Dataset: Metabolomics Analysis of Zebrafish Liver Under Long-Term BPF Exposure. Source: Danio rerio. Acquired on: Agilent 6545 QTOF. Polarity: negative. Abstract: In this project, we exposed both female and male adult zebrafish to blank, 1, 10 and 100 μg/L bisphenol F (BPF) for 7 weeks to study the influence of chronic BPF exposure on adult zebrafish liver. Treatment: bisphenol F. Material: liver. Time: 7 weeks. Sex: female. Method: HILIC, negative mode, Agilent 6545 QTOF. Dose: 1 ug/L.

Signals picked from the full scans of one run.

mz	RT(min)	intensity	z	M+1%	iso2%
857.5	1.00	2.3e3	1	47	-
267.2	1.00	1.5e3	-	-	-
424.2	1.00	7.8e2	-	-	-
348.2	1.00	7.1e2	-	-	-
343.2	1.00	6.6e2	-	-	-
354.2	1.00	6.3e2	-	-	-
360.2	1.00	6.2e2	-	-	-
450.2	1.00	5.9e2	-	-	-
332.2	1.00	5.6e2	-	-	-
454.2	1.00	5.5e2	-	-	-
125.9	1.00	4.9e2	-	-	-
265.2	1.00	4.9e2	-	-	-
861.6	1.00	4.8e2	1	70	-
253.2	1.01	1.3e4	1	13	-
429.4	1.01	1.2e4	1	26	4
529.3	1.01	3.7e3	1	24	-
697.3	1.01	1.8e3	1	41	-
326.2	1.01	8.2e2	-	-	-
621.4	1.01	6.6e2	-	-	-
528.3	1.01	6.5e2	-	-	-
317.2	1.01	6.1e2	-	-	-
269.2	1.01	5.5e2	-	-	-
346.2	1.01	5.3e2	-	-	-
299.3	1.01	5.0e2	-	-	-
239.2	1.01	4.8e2	-	-	-
293.2	1.03	1.9e4	1	15	3
790.5	1.03	1.3e4	1	35	13
374.2	1.03	9.5e3	1	19	4
788.5	1.03	7.8e3	1	36	-
336.3	1.03	2.2e3	-	-	-
269.2	1.03	1.9e3	-	-	-
251.2	1.03	1.7e3	-	-	-
772.5	1.03	8.9e2	-	-	-
415.2	1.03	8.1e2	-	-	-
297.2	1.03	7.9e2	-	-	-
637.5	1.03	7.4e2	-	-	-
311.3	1.03	7.0e2	-	-	-
300.1	1.03	6.9e2	-	-	-
370.2	1.03	5.9e2	-	-	-
776.5	1.03	5.8e2	-	-	-
